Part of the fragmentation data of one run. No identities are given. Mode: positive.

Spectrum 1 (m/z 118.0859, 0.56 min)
strong (>30%): 118.085
medium (5-30%): 95.018

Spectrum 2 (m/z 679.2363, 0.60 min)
strong (>30%): 365.135 337.107
medium (5-30%): 366.138 338.111
weak (<5%): 365.183 585.265 638.030 367.141 409.863 562.967 572.895 425.352 534.428 302.968 105.036 337.051 344.138 518.997 537.366 180.959 439.894 406.858

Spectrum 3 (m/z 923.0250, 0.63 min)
strong (>30%): 923.015 789.991
medium (5-30%): 677.978 565.964 321.928 453.953 247.934 319.934 433.946 245.938 678.973 545.959 657.977
weak (<5%): 790.990 342.923 256.964 563.968 248.919 431.975 359.948 566.963 250.907

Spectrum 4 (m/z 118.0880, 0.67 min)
strong (>30%): 118.085
medium (5-30%): 94.943

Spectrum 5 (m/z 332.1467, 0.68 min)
strong (>30%): 149.060
medium (5-30%): 105.033 150.060
weak (<5%): 310.130 276.069 322.942 155.073 253.018

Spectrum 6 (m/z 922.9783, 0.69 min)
strong (>30%): 789.987 677.975 247.934
medium (5-30%): 565.963 453.953 791.000 319.931 321.930 678.972 657.973 248.922 236.959 341.940 339.940 433.946 250.912 320.918 563.965 431.958 266.925 675.979 175.990

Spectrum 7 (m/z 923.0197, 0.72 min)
strong (>30%): 923.017 789.988 677.976
medium (5-30%): 565.960 247.934 321.930 319.936 678.970 453.948 245.936 563.966 250.912 790.987 657.969 545.954 175.989 229.923 256.969 543.963 320.918 339.941 454.946

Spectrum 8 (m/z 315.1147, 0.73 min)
strong (>30%): 149.060
medium (5-30%): 105.033 150.064

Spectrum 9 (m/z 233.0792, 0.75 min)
strong (>30%): 233.078
medium (5-30%): 215.025 218.072 209.063 191.011 106.034 191.967 151.003 203.063 191.034 197.011 211.027 154.986
weak (<5%): 196.923 210.951 176.944 201.928

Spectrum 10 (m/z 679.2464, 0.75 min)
strong (>30%): 365.136 337.103 366.139
medium (5-30%): 338.110 367.144 570.986 301.011 495.679
weak (<5%): 482.938 317.140 406.404 593.939 175.036 408.236 315.123 487.866 547.877 503.758 511.242 665.432 340.835 365.680

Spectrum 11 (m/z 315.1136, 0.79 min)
strong (>30%): 149.060
medium (5-30%): 150.062 105.032

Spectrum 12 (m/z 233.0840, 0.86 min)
strong (>30%): 105.031 218.073 215.019
medium (5-30%): 217.941 179.004 202.789 179.920 209.064 160.987 188.928 164.982 167.935 131.929 141.128 172.076 166.963 208.947

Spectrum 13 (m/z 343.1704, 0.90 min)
strong (>30%): 163.076
medium (5-30%): 105.032 164.077
weak (<5%): 82.874 333.361 291.027 261.072 331.159 290.890 106.037 150.062 251.847 296.104 195.048 231.077

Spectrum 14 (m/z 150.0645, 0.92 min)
strong (>30%): 150.063 105.033 132.003
medium (5-30%): 106.040 95.050 128.019 110.007 122.017 98.998 147.088

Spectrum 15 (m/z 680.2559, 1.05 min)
strong (>30%): 365.134 337.107
medium (5-30%): 366.140 338.105 524.692 395.842 365.072 482.858 335.291 458.064 577.070 218.180 365.018 336.995 336.860
weak (<5%): 83.019 574.549 555.763 105.032 466.442 477.990 637.013

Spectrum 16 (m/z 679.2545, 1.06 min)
strong (>30%): 365.136 337.104
medium (5-30%): 366.140 338.104
weak (<5%): 390.032 628.997 478.168 486.958 422.939 360.340 255.055 393.180 366.086 380.827 544.023 197.017 317.326 497.788 331.798 374.904 406.852 339.226

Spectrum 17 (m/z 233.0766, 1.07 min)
strong (>30%): 233.079
medium (5-30%): 215.026 105.033 210.933 179.001
weak (<5%): 191.019 213.910 214.965 218.067 193.912 211.939 197.012 194.951 163.075 176.830 81.033

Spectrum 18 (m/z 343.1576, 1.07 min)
strong (>30%): 163.074
medium (5-30%): 105.033 164.080
weak (<5%): 105.015 161.005 304.914 203.109 259.060 327.822 331.079 165.052 215.051 318.927 106.038 192.977 189.127 316.900 215.020 150.981 212.987 278.936 278.991

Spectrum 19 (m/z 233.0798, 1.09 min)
strong (>30%): 233.078
medium (5-30%): 215.024 209.066 170.912 156.931 164.925 194.939 197.010 162.966 105.034 106.035 179.011 160.994
weak (<5%): 205.009 211.137 229.938 187.933

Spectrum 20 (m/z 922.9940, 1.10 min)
strong (>30%): 789.989 677.976 565.963
medium (5-30%): 247.932 299.929 790.995 245.938 678.954 321.930 566.957 229.923 250.913 657.967 453.947 543.950 433.946 341.937 454.949 319.936 451.950 175.988 339.941

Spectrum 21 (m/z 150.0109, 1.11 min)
strong (>30%): 105.033 150.013
medium (5-30%): 132.003

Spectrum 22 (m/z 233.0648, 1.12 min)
strong (>30%): 209.061 215.023 197.016 163.068 219.017 105.035 150.930 102.968 190.922 106.035 206.082 186.924 181.035
medium (5-30%): 183.014 188.933

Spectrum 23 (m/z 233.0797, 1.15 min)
strong (>30%): 233.078
medium (5-30%): 105.032 215.023 218.076 197.009 216.023 217.970 148.991 209.045 170.036 214.071
weak (<5%): 181.039 136.935 199.010 178.997 217.879 100.972

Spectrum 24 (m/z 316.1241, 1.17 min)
strong (>30%): 149.060
medium (5-30%): 150.063 105.034

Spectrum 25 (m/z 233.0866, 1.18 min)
strong (>30%): 105.032 218.074 197.013 179.007 209.040
medium (5-30%): 209.061 215.021 160.989 198.015 157.057 189.931 97.056 162.987 180.958 200.044

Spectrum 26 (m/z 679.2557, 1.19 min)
strong (>30%): 337.104 365.135
medium (5-30%): 366.140 338.111 638.369 391.085 598.221 337.039
weak (<5%): 360.257 534.826 366.092 623.942 440.248 498.872 605.863 629.990 654.436 518.813 367.110 371.379 522.849 649.617

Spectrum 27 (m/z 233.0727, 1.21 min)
strong (>30%): 105.034 209.066 215.029 131.003
medium (5-30%): 230.000 204.917 98.978 106.036 186.050 206.083 84.958

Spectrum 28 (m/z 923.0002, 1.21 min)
strong (>30%): 789.989 677.980 565.959
medium (5-30%): 247.933 321.929 433.945 250.918 319.929 339.939 229.921 545.959 454.939 657.964 453.949 563.966 790.999 675.970 245.939 266.925 678.968 543.961 411.939

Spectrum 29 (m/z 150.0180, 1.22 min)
strong (>30%): 105.035 150.014 132.001
medium (5-30%): 122.017 84.960 105.004 84.932 146.028 77.038

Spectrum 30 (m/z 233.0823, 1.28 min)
strong (>30%): 105.033 215.021 179.001 172.951 197.012 218.844 155.981 183.917 206.073 209.059 230.866
medium (5-30%): 210.962 84.959 209.266 175.003 224.072 145.991 160.970

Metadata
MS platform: maXis
Study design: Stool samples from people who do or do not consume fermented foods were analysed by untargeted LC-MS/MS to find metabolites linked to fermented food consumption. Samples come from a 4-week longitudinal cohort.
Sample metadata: run type: pooled QC
Study: Danone fermentation study
